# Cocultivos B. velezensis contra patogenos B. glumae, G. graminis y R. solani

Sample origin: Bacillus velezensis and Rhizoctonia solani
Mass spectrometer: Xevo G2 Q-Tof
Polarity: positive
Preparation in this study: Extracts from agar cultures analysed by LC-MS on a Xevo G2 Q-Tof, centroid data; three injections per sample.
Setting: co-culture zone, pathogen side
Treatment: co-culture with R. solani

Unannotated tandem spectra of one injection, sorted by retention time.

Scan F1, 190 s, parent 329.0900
145.054[100%]; 73.068[97%]; 198.935[84%]; 98.988[68%]; 209.874[63%]; 101.063[59%]; 227.893[46%]; 180.922[46%]; 245.902[33%]; 151.039[28%]; 200.928[26%]; 99.001[25%]; 93.071[23%]; 216.951[22%]; 55.057[18%]; 74.071[17%]; 211.882[17%]; 112.989[16%]; 152.037[16%]; 91.058[15%]; 149.912[15%]; 185.049[14%]

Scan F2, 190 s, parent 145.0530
62.929[100%]; 64.930[45%]; 103.961[21%]; 91.059[7%]; 92.065[7%]; 128.066[7%]; 65.043[6%]; 127.059[6%]; 61.941[6%]; 105.955[6%]; 89.040[6%]; 115.065[6%]; 103.052[5%]; 103.954[5%]

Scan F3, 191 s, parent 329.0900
145.054[100%]; 198.938[81%]; 216.945[52%]; 209.879[51%]; 180.930[27%]; 210.884[15%]; 209.868[13%]; 185.048[12%]; 229.886[12%]; 141.071[11%]; 217.946[11%]; 227.887[10%]; 132.909[9%]; 228.892[9%]; 282.318[9%]; 132.051[9%]; 168.049[8%]; 217.145[8%]; 212.875[8%]; 270.879[8%]; 149.910[8%]; 192.101[8%]

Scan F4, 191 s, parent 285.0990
198.937[100%]; 102.016[41%]; 73.068[26%]; 226.929[21%]; 216.945[18%]; 180.926[18%]; 111.046[14%]; 182.938[11%]; 145.055[10%]; 88.073[7%]; 103.064[7%]; 164.920[7%]; 55.058[6%]; 270.300[6%]; 164.941[6%]; 182.951[5%]; 174.125[5%]; 135.090[5%]; 98.962[4%]; 143.054[4%]; 223.931[4%]; 242.068[4%]

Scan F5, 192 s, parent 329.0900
73.068[100%]; 145.054[92%]; 209.877[73%]; 198.934[63%]; 151.036[49%]; 180.927[39%]; 216.945[23%]; 227.887[23%]; 269.840[21%]; 95.048[18%]; 101.063[14%]; 123.045[13%]; 245.913[13%]; 211.875[12%]; 200.932[12%]; 229.884[11%]; 87.046[10%]; 146.059[10%]; 132.084[9%]; 182.911[9%]; 105.078[9%]; 98.989[8%]

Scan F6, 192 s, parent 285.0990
198.937[100%]; 73.069[41%]; 102.017[41%]; 180.918[21%]; 270.282[18%]; 101.066[17%]; 88.078[16%]; 180.930[16%]; 145.052[14%]; 120.025[12%]; 216.945[10%]; 77.042[10%]; 226.928[10%]; 199.937[9%]; 181.920[8%]; 184.077[8%]; 95.092[8%]; 182.915[8%]; 173.999[7%]; 220.890[7%]; 138.974[7%]; 130.997[6%]

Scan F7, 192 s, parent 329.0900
209.877[100%]; 198.935[95%]; 145.058[47%]; 211.884[34%]; 180.925[32%]; 185.047[27%]; 168.086[18%]; 171.970[17%]; 227.891[17%]; 216.944[13%]; 210.880[11%]; 149.908[11%]; 269.098[10%]; 210.895[10%]; 154.066[9%]; 190.017[9%]; 132.914[8%]; 146.058[8%]; 217.955[8%]; 267.849[8%]; 112.986[8%]; 151.050[8%]

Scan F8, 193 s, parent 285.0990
198.935[100%]; 180.925[41%]; 102.015[35%]; 73.070[31%]; 226.932[25%]; 217.944[10%]; 178.065[10%]; 60.990[10%]; 226.920[10%]; 216.953[10%]; 199.936[10%]; 101.066[7%]; 145.051[7%]; 241.098[6%]; 151.041[6%]; 144.058[6%]; 184.952[6%]; 81.041[5%]; 115.061[5%]; 136.073[5%]; 196.100[5%]; 200.940[5%]

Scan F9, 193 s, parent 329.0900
73.067[100%]; 145.053[100%]; 198.935[43%]; 101.062[21%]; 227.894[14%]; 180.929[13%]; 151.036[11%]; 112.983[9%]; 209.877[8%]; 272.991[7%]; 216.943[7%]; 239.892[7%]; 166.966[6%]; 123.043[5%]; 91.059[5%]; 210.877[5%]; 211.871[5%]; 209.890[5%]; 105.072[5%]; 239.055[4%]; 156.079[4%]

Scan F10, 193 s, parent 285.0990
73.068[100%]; 198.934[99%]; 180.926[47%]; 200.938[21%]; 102.014[18%]; 216.939[16%]; 226.935[15%]; 182.926[13%]; 199.936[12%]; 145.051[11%]; 101.059[11%]; 145.972[10%]; 102.023[8%]; 55.060[7%]; 120.957[7%]; 181.925[7%]; 139.931[6%]; 182.946[6%]; 228.921[5%]; 147.063[5%]; 218.950[5%]

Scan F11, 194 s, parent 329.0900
198.934[100%]; 145.053[86%]; 209.876[40%]; 180.920[35%]; 216.947[30%]; 228.138[28%]; 196.980[26%]; 151.037[25%]; 227.879[23%]; 226.986[20%]; 210.882[19%]; 151.054[17%]; 199.027[14%]; 197.089[12%]; 228.165[11%]; 200.933[11%]; 215.853[9%]; 198.963[7%]; 143.092[7%]; 132.905[7%]; 228.889[7%]; 276.108[6%]

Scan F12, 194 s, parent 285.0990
198.935[100%]; 73.068[75%]; 180.922[69%]; 226.931[44%]; 102.015[22%]; 101.065[22%]; 181.924[13%]; 216.946[10%]; 218.951[10%]; 113.026[9%]; 145.057[7%]; 182.938[7%]; 164.931[7%]; 120.954[6%]; 186.115[5%]; 88.078[5%]; 138.953[4%]; 55.058[4%]; 138.971[4%]; 91.059[4%]

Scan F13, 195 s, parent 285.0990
198.937[100%]; 73.068[79%]; 216.947[41%]; 180.926[39%]; 102.013[33%]; 101.061[16%]; 145.050[14%]; 181.076[9%]; 148.960[8%]; 182.937[8%]; 88.080[7%]; 83.052[6%]; 168.080[5%]; 136.906[4%]; 232.067[4%]; 81.041[4%]; 165.922[4%]; 172.873[4%]

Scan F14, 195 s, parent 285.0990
73.068[100%]; 198.935[81%]; 102.018[27%]; 200.937[19%]; 226.927[19%]; 180.923[15%]; 204.953[14%]; 164.931[11%]; 129.908[11%]; 145.054[8%]; 183.940[8%]; 216.943[8%]; 91.053[7%]; 78.998[7%]; 101.062[7%]; 182.913[6%]; 87.004[6%]; 234.967[5%]; 151.036[5%]; 184.926[5%]; 85.029[5%]; 155.024[5%]

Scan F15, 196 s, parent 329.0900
73.068[100%]; 145.054[74%]; 198.936[27%]; 151.042[15%]; 101.063[11%]; 112.989[6%]; 229.890[6%]

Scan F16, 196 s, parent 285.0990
198.937[100%]; 73.067[83%]; 180.924[60%]; 145.050[17%]; 55.056[16%]; 199.939[15%]; 102.013[15%]; 216.946[13%]; 226.933[12%]; 182.945[10%]; 108.047[10%]; 200.931[9%]; 107.086[7%]; 164.931[7%]; 165.075[7%]; 175.083[7%]; 106.088[6%]; 88.078[5%]; 244.942[4%]; 141.072[4%]; 92.055[4%]

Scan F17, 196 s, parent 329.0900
145.053[100%]; 209.878[48%]; 198.937[39%]; 199.935[20%]; 151.043[18%]; 180.919[17%]; 210.881[12%]; 229.886[12%]; 185.045[12%]; 99.016[10%]; 218.948[10%]; 319.773[9%]; 214.988[9%]; 127.035[9%]; 212.976[8%]; 217.108[8%]; 166.972[7%]; 226.993[7%]; 213.042[7%]; 286.103[6%]; 159.063[6%]; 112.993[5%]

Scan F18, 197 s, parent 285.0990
73.068[100%]; 198.934[78%]; 102.015[41%]; 180.923[38%]; 145.052[25%]; 216.943[16%]; 164.935[14%]; 160.050[12%]; 55.059[11%]; 95.092[10%]; 226.938[10%]; 60.988[9%]; 180.088[6%]; 109.043[6%]; 74.072[6%]; 196.093[6%]; 120.959[6%]; 128.050[6%]; 182.942[6%]; 131.029[6%]; 226.924[6%]; 206.085[5%]

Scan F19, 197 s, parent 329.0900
73.068[100%]; 145.054[82%]; 151.040[17%]; 198.934[14%]; 209.881[14%]; 101.063[14%]; 198.922[9%]; 228.890[9%]; 227.896[8%]; 209.066[7%]; 200.939[6%]; 180.931[5%]; 216.942[5%]; 196.981[4%]; 112.986[4%]; 182.966[4%]; 242.974[4%]

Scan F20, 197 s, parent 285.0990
73.068[100%]; 198.935[86%]; 180.925[43%]; 102.016[40%]; 216.947[20%]; 101.065[18%]; 145.052[15%]; 88.077[13%]; 106.091[12%]; 244.934[10%]; 217.942[8%]; 167.980[8%]; 199.936[7%]; 200.922[7%]; 93.072[5%]; 109.071[5%]; 120.957[5%]; 226.930[5%]; 182.925[5%]; 88.982[4%]; 111.042[4%]; 116.008[4%]

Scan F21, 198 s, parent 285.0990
198.935[100%]; 73.068[83%]; 180.923[24%]; 182.939[16%]; 106.089[16%]; 88.079[16%]; 102.015[14%]; 226.933[13%]; 101.064[11%]; 216.951[10%]; 55.056[6%]; 199.934[6%]; 145.060[5%]; 107.088[5%]; 60.992[4%]

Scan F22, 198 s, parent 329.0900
73.068[100%]; 145.053[66%]; 198.937[45%]; 151.041[29%]; 101.063[26%]; 209.879[23%]; 227.886[11%]; 55.057[10%]; 74.070[8%]; 145.918[8%]; 210.878[7%]; 139.104[6%]; 91.059[6%]; 180.928[6%]; 93.077[5%]; 185.047[5%]; 239.959[4%]

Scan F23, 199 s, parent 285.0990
198.935[100%]; 73.069[68%]; 180.927[34%]; 106.091[32%]; 145.054[24%]; 216.949[14%]; 88.077[13%]; 81.037[13%]; 102.018[12%]; 70.067[12%]; 55.056[11%]; 60.989[11%]; 164.929[10%]; 226.934[10%]; 159.056[9%]; 199.933[8%]; 98.059[7%]; 227.201[7%]; 109.105[7%]; 228.924[7%]; 101.065[6%]; 217.080[6%]

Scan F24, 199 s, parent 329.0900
145.053[100%]; 209.880[40%]; 180.925[28%]; 198.937[25%]; 151.039[22%]; 157.032[11%]; 216.948[11%]; 198.920[9%]; 199.934[9%]; 146.053[9%]; 270.246[8%]; 152.040[7%]; 229.891[7%]; 208.860[6%]; 95.063[5%]; 167.916[5%]; 291.140[5%]; 101.060[4%]; 192.870[4%]; 201.101[4%]; 250.135[4%]

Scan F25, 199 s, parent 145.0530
62.932[100%]; 105.958[50%]; 64.931[42%]; 103.959[22%]; 77.045[19%]; 128.051[13%]; 115.066[8%]; 119.092[8%]; 91.060[7%]; 132.879[7%]; 77.037[5%]

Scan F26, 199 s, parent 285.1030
198.935[100%]; 73.068[46%]; 106.091[46%]; 88.078[32%]; 180.925[26%]; 102.018[16%]; 70.069[15%]; 216.945[13%]; 227.212[11%]; 182.942[9%]; 199.929[7%]; 81.073[6%]; 123.007[6%]; 127.966[6%]; 136.125[6%]; 71.088[5%]; 80.982[5%]; 109.112[5%]; 104.060[4%]; 226.927[4%]; 170.066[4%]

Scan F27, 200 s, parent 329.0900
73.068[100%]; 145.054[56%]; 198.936[36%]; 209.876[24%]; 151.039[22%]; 101.063[17%]; 109.020[11%]; 216.946[11%]; 74.069[9%]; 227.893[8%]; 180.922[8%]; 257.030[8%]; 119.093[7%]; 95.053[6%]; 102.063[6%]; 180.938[6%]; 73.107[5%]; 123.048[5%]; 183.102[4%]

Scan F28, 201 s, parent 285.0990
198.937[100%]; 73.067[56%]; 180.925[47%]; 106.089[41%]; 88.079[37%]; 102.021[34%]; 227.928[17%]; 199.933[14%]; 62.031[13%]; 226.936[12%]; 70.071[10%]; 95.088[8%]; 160.014[8%]; 216.945[7%]; 216.957[7%]; 86.100[7%]; 101.065[6%]; 200.047[6%]; 145.053[5%]; 236.942[5%]; 104.967[5%]; 110.109[5%]

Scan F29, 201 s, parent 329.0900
145.052[100%]; 198.935[89%]; 73.068[67%]; 209.880[41%]; 101.062[29%]; 180.926[15%]; 151.040[14%]; 197.111[12%]; 164.926[12%]; 210.877[10%]; 149.912[9%]; 199.940[9%]; 80.063[9%]; 106.067[9%]; 199.103[9%]; 114.106[8%]; 228.887[8%]; 81.038[8%]; 185.044[8%]; 195.102[8%]; 227.899[8%]; 200.932[8%]

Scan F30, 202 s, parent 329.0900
73.069[100%]; 198.936[69%]; 227.892[45%]; 209.876[40%]; 145.054[32%]; 101.061[21%]; 216.944[15%]; 180.926[15%]; 210.868[13%]; 200.941[12%]; 210.881[12%]; 93.074[11%]; 120.960[11%]; 211.884[10%]; 245.897[10%]; 193.104[10%]; 151.037[10%]; 180.914[10%]; 133.906[8%]; 111.055[8%]; 197.065[8%]; 257.979[8%]

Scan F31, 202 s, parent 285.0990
198.936[100%]; 180.926[35%]; 102.016[26%]; 73.067[22%]; 226.934[19%]; 106.088[15%]; 120.959[14%]; 132.980[13%]; 60.989[12%]; 216.939[10%]; 55.057[9%]; 270.241[7%]; 182.943[7%]; 95.015[4%]; 226.215[4%]; 218.074[4%]; 77.044[4%]; 137.011[4%]; 185.006[4%]

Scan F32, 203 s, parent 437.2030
437.198[100%]; 125.060[10%]; 105.074[10%]; 144.073[10%]; 326.372[10%]; 265.108[9%]; 303.128[8%]; 235.136[7%]; 349.249[7%]; 154.068[7%]; 83.085[7%]; 240.088[7%]; 121.064[6%]; 230.114[6%]; 181.072[5%]; 304.124[5%]; 146.067[5%]; 97.068[5%]; 264.966[5%]; 95.090[5%]; 164.916[5%]; 114.034[5%]

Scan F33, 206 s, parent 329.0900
198.937[100%]; 209.877[76%]; 145.051[33%]; 228.895[21%]; 180.927[20%]; 122.079[18%]; 218.931[15%]; 210.864[13%]; 81.072[13%]; 234.959[13%]; 210.880[12%]; 94.036[12%]; 229.890[11%]; 101.063[11%]; 311.062[11%]; 112.990[11%]; 91.057[10%]; 216.952[10%]; 227.884[10%]; 190.933[10%]; 211.878[9%]; 251.941[9%]

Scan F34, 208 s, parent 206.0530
120.957[100%]; 138.968[35%]; 132.052[21%]; 78.992[11%]; 104.960[11%]; 166.967[10%]; 98.967[9%]; 156.979[9%]; 121.958[6%]; 122.949[5%]; 122.054[5%]; 133.056[5%]; 160.046[5%]; 163.132[5%]

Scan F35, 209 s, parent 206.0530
120.955[100%]; 104.962[52%]; 138.964[43%]; 121.957[29%]; 78.988[27%]; 132.048[22%]; 122.974[16%]; 102.038[15%]; 76.026[14%]; 146.058[11%]; 105.026[10%]; 107.058[10%]; 97.958[9%]; 149.111[7%]; 84.959[6%]; 133.057[6%]; 83.067[6%]; 98.964[6%]; 122.952[6%]; 146.072[6%]; 156.978[6%]; 178.061[6%]

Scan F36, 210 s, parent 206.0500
120.957[100%]; 138.968[60%]; 104.962[31%]; 132.049[30%]; 122.953[27%]; 78.988[19%]; 102.038[10%]; 152.065[10%]; 139.965[9%]; 77.042[9%]; 151.052[9%]; 160.049[9%]; 94.967[8%]; 148.947[6%]; 107.055[5%]; 123.045[5%]; 103.039[5%]; 119.091[5%]; 51.030[5%]; 101.021[4%]; 189.074[4%]; 178.056[4%]

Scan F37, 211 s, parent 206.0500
120.957[100%]; 138.969[75%]; 104.963[50%]; 77.041[23%]; 78.988[19%]; 80.050[8%]; 122.027[6%]; 122.974[6%]; 132.046[6%]; 132.037[6%]; 156.995[6%]; 129.079[5%]; 101.958[5%]; 79.048[5%]; 93.076[5%]; 126.915[5%]; 126.964[5%]; 102.040[5%]; 166.970[5%]; 96.967[5%]; 117.071[5%]; 132.058[5%]

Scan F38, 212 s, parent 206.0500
120.957[100%]; 138.967[46%]; 78.989[23%]; 132.050[13%]; 122.087[11%]; 72.048[6%]; 83.064[6%]; 165.077[6%]; 192.099[5%]; 163.121[4%]; 130.913[4%]

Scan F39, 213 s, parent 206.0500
120.957[100%]; 138.968[67%]; 132.053[24%]; 104.959[20%]; 122.975[14%]; 78.987[13%]; 77.040[8%]; 100.025[8%]; 91.058[6%]; 98.966[6%]; 184.978[6%]; 97.960[5%]; 115.060[5%]; 121.959[4%]; 139.964[4%]; 140.962[4%]; 107.059[4%]; 156.976[4%]

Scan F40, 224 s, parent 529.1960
201.115[100%]; 145.050[46%]; 167.035[28%]; 151.042[21%]; 269.100[21%]; 267.189[16%]; 313.095[12%]; 269.244[8%]; 428.876[8%]; 197.047[7%]; 200.891[7%]; 341.092[6%]; 385.150[6%]; 241.113[5%]; 165.065[5%]; 169.049[5%]; 314.116[5%]; 317.865[5%]; 376.179[5%]; 432.731[4%]

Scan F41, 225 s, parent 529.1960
145.053[100%]; 201.116[92%]; 151.042[49%]; 313.100[35%]; 269.109[34%]; 73.067[27%]; 169.051[20%]; 213.040[19%]; 290.882[18%]; 241.108[16%]; 167.036[14%]; 360.835[10%]; 430.147[8%]; 269.163[8%]; 370.956[8%]; 292.855[7%]; 157.068[7%]; 122.057[6%]; 145.106[6%]; 226.907[6%]; 286.111[6%]; 116.033[6%]

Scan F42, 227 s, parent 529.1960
201.115[100%]; 145.052[77%]; 269.101[48%]; 313.095[20%]; 151.041[19%]; 241.108[16%]; 152.040[14%]; 304.179[14%]; 324.192[12%]; 217.114[11%]; 185.045[10%]; 167.036[9%]; 385.150[8%]; 202.124[8%]; 341.089[8%]; 213.039[7%]; 372.139[7%]; 259.113[6%]; 170.054[6%]; 251.049[5%]; 139.037[5%]; 376.288[4%]

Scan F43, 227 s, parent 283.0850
198.936[100%]; 180.925[31%]; 216.944[26%]; 105.074[20%]; 226.929[17%]; 121.114[14%]; 200.926[14%]; 164.986[12%]; 120.956[12%]; 182.940[11%]; 199.932[10%]; 213.883[9%]; 229.052[9%]; 143.090[8%]; 148.070[8%]; 133.092[8%]; 91.061[7%]; 181.097[7%]; 135.110[7%]; 167.090[6%]; 135.942[6%]; 198.037[6%]

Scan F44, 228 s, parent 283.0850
198.935[100%]; 180.923[40%]; 102.015[17%]; 91.055[11%]; 105.075[9%]; 195.941[9%]; 244.948[9%]; 142.079[9%]; 216.952[8%]; 117.908[7%]; 120.962[7%]; 77.042[6%]; 93.068[6%]; 144.079[6%]; 84.037[5%]; 181.067[5%]; 268.176[5%]; 178.090[5%]; 192.881[5%]; 121.102[5%]; 140.956[5%]; 164.925[5%]

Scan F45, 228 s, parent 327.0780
209.878[100%]; 198.936[46%]; 227.890[37%]; 245.903[22%]; 216.943[19%]; 180.928[14%]; 228.888[13%]; 101.062[12%]; 73.068[11%]; 91.057[9%]; 157.003[9%]; 210.877[8%]; 95.049[8%]; 145.056[8%]; 183.032[7%]; 211.880[7%]; 167.033[7%]; 94.043[7%]; 130.055[6%]; 211.762[6%]; 139.037[6%]; 225.047[6%]

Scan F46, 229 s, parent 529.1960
201.117[100%]; 145.053[76%]; 151.038[37%]; 73.069[35%]; 269.103[34%]; 313.096[27%]; 227.169[22%]; 398.765[18%]; 167.040[18%]; 202.119[18%]; 213.042[17%]; 413.144[17%]; 169.050[15%]; 241.113[13%]; 101.064[11%]; 270.107[9%]; 358.773[9%]; 185.046[8%]; 55.052[6%]; 332.360[6%]; 241.131[6%]; 181.087[6%]

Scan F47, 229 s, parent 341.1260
73.068[100%]; 145.053[29%]; 173.085[23%]; 258.906[20%]; 240.890[16%]; 56.059[16%]; 97.041[12%]; 145.992[10%]; 259.898[10%]; 97.905[9%]; 221.190[8%]; 157.013[8%]; 194.892[7%]; 118.081[7%]; 143.067[7%]; 196.102[7%]; 241.082[6%]; 177.057[6%]; 186.121[6%]; 91.060[6%]; 201.111[6%]; 283.893[6%]

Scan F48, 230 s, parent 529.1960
201.116[100%]; 145.054[82%]; 151.042[28%]; 202.121[25%]; 269.104[25%]; 385.151[14%]; 167.036[14%]; 169.050[12%]; 207.056[10%]; 311.078[10%]; 413.145[9%]; 339.154[8%]; 155.085[7%]; 217.109[7%]; 264.711[7%]; 213.036[7%]; 341.103[7%]; 246.904[6%]; 273.941[6%]; 270.112[6%]; 297.180[6%]; 223.020[5%]

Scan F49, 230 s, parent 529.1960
201.117[100%]; 145.055[85%]; 269.103[43%]; 73.069[37%]; 167.031[24%]; 313.105[19%]; 151.041[17%]; 137.062[16%]; 366.882[12%]; 413.150[12%]; 105.072[12%]; 169.048[10%]; 202.117[10%]; 529.201[10%]; 139.036[9%]; 410.817[9%]; 241.110[9%]; 213.136[8%]; 218.100[8%]; 235.085[7%]; 374.832[7%]; 414.159[7%]

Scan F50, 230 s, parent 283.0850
198.936[100%]; 180.922[38%]; 199.932[11%]; 216.942[11%]; 120.955[10%]; 226.084[8%]; 102.023[7%]; 184.127[6%]; 268.260[6%]; 142.952[6%]; 164.928[5%]; 255.124[5%]; 182.089[4%]; 105.071[4%]; 199.105[4%]; 135.102[4%]; 170.106[4%]

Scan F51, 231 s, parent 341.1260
73.068[100%]; 145.052[46%]; 173.083[25%]; 258.896[17%]; 296.094[13%]; 173.095[12%]; 85.099[11%]; 201.119[11%]; 133.080[10%]; 91.061[10%]; 201.130[10%]; 55.059[9%]; 74.072[9%]; 241.137[9%]; 268.101[8%]; 183.012[8%]; 168.086[7%]; 239.963[7%]; 87.027[7%]; 172.112[6%]; 192.170[6%]; 251.998[6%]

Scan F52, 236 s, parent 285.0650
198.934[100%]; 73.069[92%]; 102.018[35%]; 187.155[32%]; 226.934[25%]; 173.088[20%]; 145.056[14%]; 60.990[14%]; 199.936[12%]; 160.972[11%]; 180.933[11%]; 55.059[11%]; 88.982[9%]; 227.205[9%]; 97.069[8%]; 123.037[8%]; 115.961[8%]; 115.910[8%]; 146.076[8%]; 154.071[8%]; 180.919[8%]; 74.071[7%]

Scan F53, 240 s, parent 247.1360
149.910[100%]; 132.909[66%]; 124.090[44%]; 150.911[32%]; 120.955[30%]; 115.046[24%]; 167.923[23%]; 150.921[12%]; 148.091[11%]; 138.966[10%]; 165.920[9%]; 137.006[8%]; 168.931[8%]; 79.060[8%]; 158.020[7%]; 128.067[6%]; 148.008[6%]; 83.063[5%]; 89.043[5%]; 191.001[5%]; 139.967[5%]; 173.932[5%]

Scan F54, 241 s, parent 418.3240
310.315[100%]; 292.303[71%]; 282.320[33%]; 293.276[31%]; 328.326[25%]; 311.314[22%]; 336.346[18%]; 137.876[15%]; 293.306[15%]; 266.291[10%]; 280.303[10%]; 318.853[10%]; 121.101[9%]; 215.042[9%]; 309.078[7%]; 298.315[7%]; 295.330[6%]; 289.846[6%]; 266.214[5%]; 307.865[5%]; 163.988[5%]; 236.242[5%]

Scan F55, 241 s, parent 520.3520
184.078[100%]; 104.111[54%]; 86.099[33%]; 125.004[26%]; 185.081[6%]; 87.099[6%]; 98.986[5%]; 184.119[5%]; 166.069[4%]

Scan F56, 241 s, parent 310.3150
209.879[100%]; 227.887[52%]; 210.878[34%]; 211.883[18%]; 245.901[7%]; 249.204[7%]; 250.912[7%]; 208.872[4%]

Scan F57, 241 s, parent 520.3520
184.079[100%]; 104.110[57%]; 86.099[42%]; 125.004[29%]; 185.085[6%]; 93.075[6%]; 166.067[5%]; 245.019[5%]; 211.089[4%]

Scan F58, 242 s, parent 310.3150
209.879[100%]; 227.889[26%]; 210.881[15%]; 229.885[9%]; 245.906[5%]; 228.896[4%]; 227.979[4%]

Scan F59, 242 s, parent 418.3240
310.316[100%]; 292.304[96%]; 298.317[38%]; 311.324[32%]; 293.309[27%]; 282.321[18%]; 280.312[15%]; 293.290[14%]; 290.288[12%]; 341.273[10%]; 299.310[8%]; 266.283[8%]; 289.163[8%]; 149.132[8%]; 107.090[6%]; 328.321[6%]; 254.289[6%]; 109.098[5%]; 181.100[5%]; 310.359[5%]; 327.830[5%]; 327.385[4%]

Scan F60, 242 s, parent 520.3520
184.077[100%]; 104.110[56%]; 125.004[28%]; 86.100[27%]; 98.986[9%]; 173.077[6%]; 185.080[6%]; 71.073[5%]; 95.090[4%]

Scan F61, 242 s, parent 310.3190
209.880[100%]; 210.876[50%]; 227.889[49%]; 211.880[16%]; 211.865[12%]; 205.878[8%]; 268.918[7%]; 192.878[5%]; 138.970[5%]; 166.962[5%]; 228.889[4%]

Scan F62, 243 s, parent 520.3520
184.078[100%]; 104.109[48%]; 125.005[20%]; 86.099[19%]; 185.079[10%]; 105.116[8%]; 166.065[7%]

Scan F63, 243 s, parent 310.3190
209.876[100%]; 210.882[31%]; 227.888[30%]; 229.897[8%]; 211.886[8%]
